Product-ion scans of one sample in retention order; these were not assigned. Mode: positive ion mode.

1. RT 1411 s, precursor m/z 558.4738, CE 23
75.9816 / 79%, 101.1202 / 78%, 227.1481 / 75%, 285.9366 / 100%, 346.4097 / 96%

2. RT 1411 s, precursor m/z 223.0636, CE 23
54.0530 / 13%, 67.9942 / 14%, 109.0489 / 14%, 118.0636 / 13%, 133.0411 / 13%, 223.0641 / 100%

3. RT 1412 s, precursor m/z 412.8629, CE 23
60.9576 / 55%, 190.2295 / 48%, 282.9059 / 100%

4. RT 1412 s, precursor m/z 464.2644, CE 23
56.9964 / 88%, 110.0018 / 78%, 171.0487 / 89%, 222.1697 / 100%

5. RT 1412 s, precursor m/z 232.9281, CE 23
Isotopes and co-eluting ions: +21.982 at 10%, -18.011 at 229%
55.9013 / 84%, 82.0261 / 91%, 101.0785 / 85%, 204.9341 / 100%

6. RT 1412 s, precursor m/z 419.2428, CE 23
52.7250 / 98%, 82.4069 / 91%, 96.9186 / 95%, 119.5054 / 74%, 146.0987 / 100%, 408.5827 / 83%

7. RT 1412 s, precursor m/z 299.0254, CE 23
63.0851 / 100%

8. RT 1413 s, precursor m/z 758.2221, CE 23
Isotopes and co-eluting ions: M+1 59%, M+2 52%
221.0848 / 16%, 225.0433 / 14%, 239.0946 / 22%, 281.0508 / 33%, 299.0618 / 100%, 355.0698 / 40%, 359.0287 / 37%, 415.0366 / 39%, 429.0884 / 67%, 503.1069 / 57%

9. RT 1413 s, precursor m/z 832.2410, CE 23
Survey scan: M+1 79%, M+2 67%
221.0848 / 18%, 239.0953 / 20%, 281.0515 / 16%, 299.0615 / 37%, 355.0705 / 100%, 359.0288 / 9%, 415.0380 / 14%, 429.0887 / 16%, 503.1062 / 11%, 531.4326 / 8%

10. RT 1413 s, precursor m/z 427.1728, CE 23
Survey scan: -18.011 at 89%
60.0150 / 23%, 67.9908 / 22%, 104.0375 / 19%, 115.9557 / 20%, 156.9971 / 21%, 192.9298 / 19%, 390.0457 / 22%, 427.1732 / 100%

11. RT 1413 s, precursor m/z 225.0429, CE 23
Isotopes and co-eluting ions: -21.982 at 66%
214.9809 / 43%, 225.0433 / 100%

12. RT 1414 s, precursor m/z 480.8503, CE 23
59.0849 / 54%, 232.2711 / 70%, 280.2185 / 56%, 282.9046 / 100%

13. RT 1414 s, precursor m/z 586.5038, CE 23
117.0512 / 88%, 126.9821 / 96%, 211.2008 / 94%, 220.8725 / 96%, 247.2618 / 90%, 461.4919 / 100%

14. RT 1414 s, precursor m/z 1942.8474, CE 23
403.9125 / 63%, 412.2164 / 62%, 440.7615 / 60%, 444.4209 / 66%, 536.8405 / 65%, 1228.0259 / 100%, 1453.9117 / 61%, 1477.7668 / 67%, 1732.6870 / 83%, 1778.2994 / 75%

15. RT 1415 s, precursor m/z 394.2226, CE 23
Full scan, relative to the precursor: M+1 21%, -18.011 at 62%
93.1010 / 100%, 119.8581 / 94%, 128.1430 / 84%, 219.1989 / 96%

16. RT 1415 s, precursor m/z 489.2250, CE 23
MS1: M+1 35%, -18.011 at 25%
63.9887 / 7%, 74.8786 / 8%, 110.0527 / 7%, 126.9328 / 8%, 186.8668 / 8%, 225.8969 / 8%, 226.0014 / 7%, 353.2715 / 7%, 489.2243 / 100%

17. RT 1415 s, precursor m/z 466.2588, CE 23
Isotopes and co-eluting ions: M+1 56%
52.5293 / 100%, 52.8847 / 84%, 53.7377 / 84%, 57.1735 / 91%, 66.1307 / 85%, 82.8068 / 85%, 106.8980 / 85%, 122.6066 / 84%, 178.3239 / 88%, 203.3536 / 90%

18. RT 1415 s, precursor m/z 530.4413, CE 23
96.9992 / 85%, 120.8742 / 100%, 233.1279 / 94%, 271.2352 / 77%, 333.8488 / 81%, 398.0461 / 76%, 469.9752 / 78%

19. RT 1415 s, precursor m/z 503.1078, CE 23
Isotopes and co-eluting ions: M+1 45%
58.9148 / 30%, 90.8634 / 29%, 92.8658 / 30%, 167.0560 / 48%, 224.9997 / 31%, 281.0511 / 47%, 299.0613 / 100%, 359.0303 / 35%, 415.0371 / 92%, 422.9788 / 30%

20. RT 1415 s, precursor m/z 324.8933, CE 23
54.8490 / 83%, 76.2692 / 93%, 81.4348 / 78%, 90.9768 / 87%, 96.4725 / 80%, 117.3383 / 80%, 118.7792 / 75%, 153.6478 / 92%, 169.5229 / 100%, 227.0511 / 89%

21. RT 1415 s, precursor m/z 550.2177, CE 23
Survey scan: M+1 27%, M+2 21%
66.0333 / 97%, 70.0823 / 76%, 175.1571 / 88%, 331.1914 / 70%, 339.2661 / 81%, 487.5961 / 80%, 540.8466 / 100%

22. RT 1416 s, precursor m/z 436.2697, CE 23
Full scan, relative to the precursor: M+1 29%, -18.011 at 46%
58.9865 / 91%, 60.8884 / 92%, 153.9561 / 93%, 373.9973 / 100%

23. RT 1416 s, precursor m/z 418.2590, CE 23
67.9494 / 95%, 72.0218 / 80%, 86.1217 / 94%, 106.9209 / 78%, 150.1839 / 86%, 155.0270 / 75%, 282.9047 / 96%, 319.7278 / 89%, 350.8932 / 100%

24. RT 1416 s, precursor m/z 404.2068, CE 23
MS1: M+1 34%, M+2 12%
66.0408 / 89%, 284.1872 / 100%, 315.1708 / 95%, 377.9147 / 87%

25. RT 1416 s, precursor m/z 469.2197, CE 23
192.0775 / 26%, 302.3348 / 22%, 322.0940 / 25%, 446.8738 / 22%, 469.2196 / 100%

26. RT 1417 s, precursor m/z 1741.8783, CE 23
162.5116 / 82%, 223.9454 / 75%, 224.1324 / 77%, 241.5816 / 75%, 485.8288 / 71%, 644.9436 / 84%, 692.6824 / 100%, 704.8328 / 86%, 796.5079 / 71%, 1040.2766 / 79%

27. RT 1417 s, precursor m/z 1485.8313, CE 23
172.0640 / 59%, 182.1150 / 59%, 202.0886 / 100%, 342.6544 / 53%, 486.5448 / 57%, 954.4617 / 61%, 1227.7523 / 63%

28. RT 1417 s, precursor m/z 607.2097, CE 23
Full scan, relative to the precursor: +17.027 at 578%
65.0752 / 76%, 76.9278 / 76%, 208.9413 / 100%, 241.0327 / 75%, 295.1645 / 85%, 426.7803 / 95%, 433.8019 / 78%

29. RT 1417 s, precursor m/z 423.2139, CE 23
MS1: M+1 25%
63.0651 / 9%, 64.0536 / 8%, 74.0505 / 9%, 188.8096 / 8%, 208.0041 / 10%, 373.4211 / 10%, 423.2140 / 100%

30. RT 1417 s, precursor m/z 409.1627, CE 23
280.8678 / 8%, 290.7975 / 4%, 308.8080 / 23%, 318.7922 / 100%, 319.7930 / 14%, 336.8028 / 43%, 350.8188 / 5%, 363.7893 / 16%, 381.7999 / 11%, 409.1625 / 8%

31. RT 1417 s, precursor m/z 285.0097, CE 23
58.8996 / 84%, 71.0703 / 100%, 168.8529 / 91%

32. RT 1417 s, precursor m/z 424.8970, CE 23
76.0559 / 90%, 205.1303 / 97%, 234.1612 / 99%, 262.7523 / 100%, 287.9067 / 95%

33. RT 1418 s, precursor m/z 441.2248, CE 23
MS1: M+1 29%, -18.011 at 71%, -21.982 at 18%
84.1031 / 5%, 85.8827 / 5%, 154.9205 / 4%, 180.9840 / 4%, 235.8810 / 5%, 394.3548 / 5%, 441.2242 / 100%

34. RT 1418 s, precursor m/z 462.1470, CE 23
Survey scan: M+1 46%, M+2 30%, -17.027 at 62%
78.1141 / 100%, 88.8941 / 82%, 88.9780 / 98%, 138.8952 / 97%, 429.1721 / 97%

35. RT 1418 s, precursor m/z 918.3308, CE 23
218.0888 / 74%, 239.8596 / 75%, 453.9891 / 78%, 462.5437 / 87%, 551.0193 / 66%, 568.2130 / 84%, 801.6938 / 100%

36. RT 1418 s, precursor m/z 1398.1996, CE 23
320.9553 / 78%, 361.1799 / 80%, 408.9340 / 82%, 935.1704 / 100%, 1106.4038 / 92%

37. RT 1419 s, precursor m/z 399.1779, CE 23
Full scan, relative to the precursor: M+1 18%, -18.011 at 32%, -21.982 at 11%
69.0103 / 3%, 87.0191 / 2%, 87.9918 / 2%, 95.0041 / 2%, 148.8554 / 2%, 236.2502 / 2%, 252.9813 / 3%, 364.7207 / 2%, 372.1584 / 2%, 399.1778 / 100%

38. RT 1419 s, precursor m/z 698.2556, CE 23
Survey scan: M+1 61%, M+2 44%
157.8660 / 32%, 221.0849 / 35%, 239.0959 / 50%, 295.1032 / 100%, 369.1224 / 66%, 436.6691 / 28%, 449.9761 / 24%, 557.7664 / 34%, 669.1111 / 27%

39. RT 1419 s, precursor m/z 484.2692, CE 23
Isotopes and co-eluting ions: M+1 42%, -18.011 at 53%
128.9879 / 70%, 131.0940 / 60%, 151.0057 / 65%, 348.8299 / 64%, 454.4424 / 67%, 465.9157 / 66%, 484.2755 / 100%

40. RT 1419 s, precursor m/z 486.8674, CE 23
61.0393 / 77%, 188.2413 / 100%, 197.9325 / 79%, 199.7722 / 73%, 321.0803 / 84%, 459.4398 / 75%

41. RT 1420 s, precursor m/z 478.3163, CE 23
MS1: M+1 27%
54.9613 / 78%, 69.0080 / 93%, 100.1315 / 92%, 193.1926 / 89%, 211.2461 / 89%, 218.0716 / 83%, 220.8348 / 100%, 299.8102 / 83%

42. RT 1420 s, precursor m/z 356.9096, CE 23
66.0097 / 78%, 66.0937 / 83%, 73.0466 / 77%, 94.1255 / 80%, 125.9186 / 79%, 127.1191 / 76%, 165.8461 / 86%, 177.9357 / 83%, 179.0587 / 82%, 287.0070 / 100%

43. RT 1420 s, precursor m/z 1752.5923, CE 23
152.4602 / 97%, 156.4414 / 83%, 172.8342 / 84%, 196.4380 / 85%, 259.6768 / 94%, 327.2326 / 92%, 432.1731 / 100%, 587.2972 / 84%, 1063.6306 / 95%, 1108.2643 / 86%

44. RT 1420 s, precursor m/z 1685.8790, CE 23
171.9768 / 87%, 202.0167 / 89%, 204.3585 / 100%, 247.0473 / 90%, 272.6348 / 88%, 373.6442 / 98%, 382.8995 / 90%, 661.1715 / 94%, 898.3399 / 99%, 1318.0608 / 93%

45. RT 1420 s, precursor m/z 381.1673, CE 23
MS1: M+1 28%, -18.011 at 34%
90.9566 / 6%, 115.0384 / 7%, 165.0577 / 7%, 266.7376 / 8%, 310.1221 / 7%, 381.1671 / 100%

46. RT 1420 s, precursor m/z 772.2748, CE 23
179.9058 / 94%, 437.6826 / 83%, 529.6307 / 100%, 558.2434 / 93%, 723.9030 / 90%

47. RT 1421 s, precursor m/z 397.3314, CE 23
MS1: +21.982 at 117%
59.0304 / 19%, 100.8575 / 19%, 110.0066 / 20%, 148.8531 / 21%, 287.1429 / 23%, 309.0499 / 19%, 397.3316 / 100%

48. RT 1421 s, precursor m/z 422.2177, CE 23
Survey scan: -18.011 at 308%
57.8921 / 86%, 62.9725 / 84%, 93.1130 / 100%, 107.8924 / 84%, 121.1097 / 85%, 270.8809 / 84%, 369.6543 / 88%

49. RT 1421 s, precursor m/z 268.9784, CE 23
54.2940 / 92%, 61.2073 / 92%, 64.5240 / 96%, 78.9142 / 96%, 107.4780 / 94%, 151.5986 / 100%, 154.6093 / 90%, 169.0125 / 97%, 188.4591 / 92%, 240.3947 / 96%

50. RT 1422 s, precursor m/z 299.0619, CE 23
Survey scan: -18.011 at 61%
75.0132 / 78%, 79.9582 / 62%, 228.1138 / 78%, 246.2431 / 72%, 258.2701 / 74%, 287.6928 / 78%, 299.0617 / 100%

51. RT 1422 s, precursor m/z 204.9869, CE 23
47.9248 / 13%, 51.9923 / 13%, 64.0976 / 14%, 71.0827 / 13%, 76.9249 / 15%, 102.9716 / 12%, 173.1787 / 14%, 204.9870 / 100%

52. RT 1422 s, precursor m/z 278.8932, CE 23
58.5976 / 87%, 63.3949 / 94%, 67.2906 / 90%, 70.8574 / 100%, 73.2953 / 90%, 136.8626 / 100%, 158.8560 / 91%, 168.7636 / 82%

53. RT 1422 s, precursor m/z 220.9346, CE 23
90.9766 / 100%, 91.1004 / 19%, 185.8491 / 21%

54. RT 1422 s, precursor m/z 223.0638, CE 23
66.9301 / 14%, 67.9416 / 14%, 89.0189 / 15%, 161.8435 / 13%, 170.2029 / 15%, 223.0635 / 100%

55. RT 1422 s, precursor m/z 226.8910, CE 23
71.0748 / 66%, 87.9193 / 75%, 155.1164 / 72%, 166.8149 / 71%, 206.1776 / 77%, 226.8913 / 100%

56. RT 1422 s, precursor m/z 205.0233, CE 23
88.9783 / 22%, 134.1292 / 17%, 136.8533 / 16%, 179.1189 / 20%, 205.0232 / 100%

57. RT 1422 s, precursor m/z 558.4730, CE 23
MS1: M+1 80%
73.0758 / 92%, 111.9033 / 92%, 141.1663 / 100%, 142.8957 / 94%, 444.5355 / 97%

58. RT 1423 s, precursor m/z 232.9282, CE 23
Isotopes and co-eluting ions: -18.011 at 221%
59.9562 / 50%, 71.0665 / 58%, 90.1180 / 57%, 203.8931 / 60%, 232.9283 / 100%

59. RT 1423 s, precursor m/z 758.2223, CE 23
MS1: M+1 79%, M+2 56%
221.0845 / 14%, 239.0954 / 14%, 281.0511 / 31%, 299.0620 / 100%, 341.0189 / 10%, 355.0703 / 39%, 359.0278 / 27%, 415.0367 / 37%, 429.0888 / 63%, 503.1070 / 60%

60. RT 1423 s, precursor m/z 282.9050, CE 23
77.3156 / 100%, 114.6447 / 94%, 139.2180 / 89%, 164.4963 / 89%, 204.9673 / 92%

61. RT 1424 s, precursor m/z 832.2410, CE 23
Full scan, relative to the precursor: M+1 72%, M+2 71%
177.1296 / 14%, 221.0853 / 16%, 236.7302 / 15%, 281.0514 / 18%, 299.0625 / 25%, 300.0621 / 14%, 355.0693 / 100%, 356.0706 / 74%, 416.3745 / 14%, 739.5146 / 14%

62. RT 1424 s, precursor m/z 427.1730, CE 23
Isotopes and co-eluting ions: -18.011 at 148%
102.8739 / 17%, 180.9988 / 16%, 288.8388 / 14%, 427.1731 / 100%

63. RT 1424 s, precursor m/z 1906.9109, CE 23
153.5015 / 75%, 167.5982 / 84%, 171.6929 / 78%, 198.1939 / 89%, 224.8125 / 72%, 377.4563 / 77%, 633.8219 / 93%, 1538.3593 / 100%, 1610.2297 / 97%

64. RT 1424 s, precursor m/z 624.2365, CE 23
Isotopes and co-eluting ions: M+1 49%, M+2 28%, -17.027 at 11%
239.0952 / 100%, 303.8209 / 82%, 324.2177 / 93%, 341.6807 / 91%, 407.4937 / 93%, 482.2471 / 91%, 488.4238 / 84%, 516.1038 / 84%, 524.6512 / 83%, 541.2347 / 84%

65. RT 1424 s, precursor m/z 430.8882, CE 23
57.9696 / 38%, 171.0771 / 32%, 250.0830 / 39%, 361.0269 / 100%, 366.9632 / 37%, 405.2652 / 34%

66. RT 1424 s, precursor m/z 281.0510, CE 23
58.5191 / 50%, 88.9781 / 53%, 163.3245 / 52%, 163.6028 / 66%, 181.1415 / 57%, 281.0514 / 100%

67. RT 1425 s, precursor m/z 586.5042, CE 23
72.0611 / 92%, 119.9033 / 75%, 253.9780 / 83%, 266.2880 / 100%

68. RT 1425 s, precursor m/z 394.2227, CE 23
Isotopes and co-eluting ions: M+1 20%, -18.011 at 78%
72.9830 / 85%, 77.8985 / 100%, 151.0293 / 81%, 311.2663 / 95%

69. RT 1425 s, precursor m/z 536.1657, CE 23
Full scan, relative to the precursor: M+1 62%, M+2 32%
82.8855 / 25%, 116.0890 / 28%, 157.1837 / 24%, 211.8773 / 23%, 281.0512 / 26%, 299.0616 / 100%, 372.3963 / 29%, 491.0061 / 23%, 503.1082 / 31%

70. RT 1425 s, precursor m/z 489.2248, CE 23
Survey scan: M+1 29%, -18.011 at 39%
55.3835 / 7%, 56.4976 / 10%, 62.4225 / 7%, 69.4457 / 9%, 75.3085 / 8%, 98.8914 / 8%, 123.5997 / 7%, 130.2824 / 8%, 473.1088 / 9%, 489.2251 / 100%

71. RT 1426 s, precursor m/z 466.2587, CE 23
56.8989 / 100%, 84.9872 / 90%, 87.8873 / 96%, 117.8764 / 89%, 250.9470 / 98%

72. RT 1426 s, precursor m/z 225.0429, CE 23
80.9901 / 30%, 155.0354 / 32%, 174.0840 / 32%, 194.8148 / 35%, 225.0433 / 100%

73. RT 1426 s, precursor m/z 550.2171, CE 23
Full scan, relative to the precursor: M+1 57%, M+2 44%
119.8562 / 94%, 204.0378 / 80%, 282.3161 / 100%, 505.9581 / 84%, 515.2036 / 84%, 516.1872 / 68%

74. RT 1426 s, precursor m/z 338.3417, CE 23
83.0735 / 61%, 84.1051 / 69%, 182.0501 / 53%, 198.0311 / 59%, 330.1662 / 65%, 338.3419 / 100%

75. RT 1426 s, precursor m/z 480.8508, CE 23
56.0041 / 100%, 94.0009 / 94%, 393.9655 / 97%, 403.7473 / 94%

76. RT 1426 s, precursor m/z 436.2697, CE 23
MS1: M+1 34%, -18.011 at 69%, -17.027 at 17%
72.0837 / 80%, 179.9856 / 92%, 201.0704 / 88%, 267.9188 / 74%, 375.9525 / 100%, 407.0603 / 81%, 414.2731 / 85%

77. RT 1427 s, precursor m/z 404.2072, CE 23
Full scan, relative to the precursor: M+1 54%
85.0909 / 84%, 87.9949 / 93%, 88.9780 / 100%, 137.1337 / 98%, 162.9939 / 93%, 223.2302 / 86%, 366.9415 / 96%

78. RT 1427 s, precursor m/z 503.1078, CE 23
82.0908 / 31%, 147.9214 / 29%, 210.2173 / 28%, 257.7425 / 27%, 261.0444 / 30%, 281.0510 / 28%, 299.0618 / 100%, 415.0363 / 75%, 464.9652 / 32%, 471.8147 / 30%

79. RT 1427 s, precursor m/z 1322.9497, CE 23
137.9136 / 86%, 228.1738 / 94%, 257.0455 / 88%, 293.9088 / 100%, 312.3681 / 89%, 459.3216 / 95%, 520.3538 / 85%, 784.7534 / 98%, 908.3244 / 98%, 1080.3137 / 94%

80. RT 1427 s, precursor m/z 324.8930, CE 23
205.0231 / 92%, 205.2485 / 100%, 317.3526 / 89%

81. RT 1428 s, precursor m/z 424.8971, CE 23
82.0110 / 100%, 295.8597 / 84%, 356.8481 / 92%

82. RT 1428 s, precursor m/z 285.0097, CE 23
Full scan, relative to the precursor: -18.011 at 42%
129.1537 / 94%, 140.9822 / 100%, 225.2242 / 71%, 229.1075 / 74%, 265.2148 / 79%

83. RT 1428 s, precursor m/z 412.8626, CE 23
79.0952 / 75%, 246.0684 / 84%, 282.9064 / 100%, 383.0326 / 64%

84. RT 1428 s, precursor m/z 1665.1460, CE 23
160.7695 / 73%, 163.1792 / 78%, 167.6251 / 91%, 207.7196 / 84%, 276.0997 / 84%, 278.5596 / 87%, 291.1448 / 82%, 333.8852 / 81%, 357.0526 / 83%, 796.4260 / 100%

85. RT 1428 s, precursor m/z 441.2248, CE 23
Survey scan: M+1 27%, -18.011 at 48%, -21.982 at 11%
87.0841 / 4%, 251.7328 / 5%, 341.2607 / 5%, 370.1279 / 5%, 441.2243 / 100%

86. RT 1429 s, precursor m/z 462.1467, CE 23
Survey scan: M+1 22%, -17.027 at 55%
98.0187 / 75%, 103.9800 / 88%, 108.0920 / 74%, 146.0057 / 85%, 156.1763 / 100%, 409.4471 / 85%

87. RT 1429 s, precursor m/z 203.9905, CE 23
50.0676 / 14%, 76.9672 / 15%, 81.9145 / 16%, 88.9783 / 20%, 106.1340 / 15%, 107.0278 / 14%, 169.0819 / 16%, 203.9911 / 100%

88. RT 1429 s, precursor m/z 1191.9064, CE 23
144.3455 / 81%, 153.3670 / 77%, 158.6558 / 87%, 234.5078 / 84%, 238.4544 / 88%, 261.3065 / 82%, 339.1583 / 83%, 1124.6747 / 100%

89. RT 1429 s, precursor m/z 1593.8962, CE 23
167.8466 / 96%, 281.4753 / 83%, 434.3256 / 85%, 501.0460 / 100%, 615.9154 / 95%

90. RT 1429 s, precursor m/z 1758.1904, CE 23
174.2890 / 90%, 202.4070 / 84%, 213.6208 / 80%, 334.8964 / 94%, 928.8864 / 100%, 1251.9933 / 90%

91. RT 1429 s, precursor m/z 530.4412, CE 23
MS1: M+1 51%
91.0707 / 78%, 107.1123 / 77%, 162.1933 / 100%, 176.1916 / 82%, 503.1484 / 89%

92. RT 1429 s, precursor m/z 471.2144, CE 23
110.8963 / 20%, 208.0598 / 18%, 423.4129 / 17%, 424.9735 / 22%, 471.2134 / 100%

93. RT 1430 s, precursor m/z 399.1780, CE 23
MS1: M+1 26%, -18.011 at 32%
54.9964 / 3%, 138.0180 / 3%, 177.0220 / 3%, 215.9169 / 3%, 257.2459 / 3%, 262.1081 / 3%, 399.1777 / 100%

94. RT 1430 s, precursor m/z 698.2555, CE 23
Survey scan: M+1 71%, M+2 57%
94.9746 / 68%, 103.8486 / 65%, 239.0957 / 100%, 302.2938 / 70%, 308.6865 / 95%

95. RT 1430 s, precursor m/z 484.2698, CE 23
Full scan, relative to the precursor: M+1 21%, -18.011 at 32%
59.0417 / 43%, 143.1093 / 52%, 174.1640 / 47%, 178.9035 / 44%, 198.9407 / 43%, 426.4016 / 50%, 484.2753 / 100%

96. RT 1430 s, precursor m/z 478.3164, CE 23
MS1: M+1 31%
87.0976 / 88%, 122.1132 / 89%, 162.0659 / 75%, 280.8770 / 90%, 356.7939 / 76%, 368.2890 / 73%, 378.1272 / 86%, 458.9756 / 100%, 459.9364 / 83%

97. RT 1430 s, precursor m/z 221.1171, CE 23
50.0221 / 6%, 90.9767 / 38%, 138.9878 / 8%, 158.9974 / 7%, 190.0899 / 7%, 203.0852 / 33%, 221.1170 / 100%

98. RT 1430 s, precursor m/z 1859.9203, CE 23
273.1868 / 83%, 292.5079 / 94%, 362.0589 / 79%, 444.1927 / 82%, 474.4598 / 83%, 524.4705 / 89%, 668.3668 / 87%, 883.5235 / 84%, 1104.5337 / 87%, 1113.0946 / 100%

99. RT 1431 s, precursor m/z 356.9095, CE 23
51.0379 / 68%, 73.0465 / 66%, 142.1080 / 67%, 143.1822 / 63%, 192.8852 / 74%, 282.2276 / 74%, 287.0072 / 100%, 292.2278 / 59%

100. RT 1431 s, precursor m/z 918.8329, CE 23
153.0084 / 86%, 180.1798 / 84%, 281.2568 / 99%, 420.5023 / 100%, 524.1007 / 84%

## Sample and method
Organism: Homo sapiens
MS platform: Thermo Orbitrap Exploris 240
Treatment: mock infection
Material: cultured fibroblast cells
Strain: HFF-hTERT fibroblasts
Time: 72 hours post infection
Sample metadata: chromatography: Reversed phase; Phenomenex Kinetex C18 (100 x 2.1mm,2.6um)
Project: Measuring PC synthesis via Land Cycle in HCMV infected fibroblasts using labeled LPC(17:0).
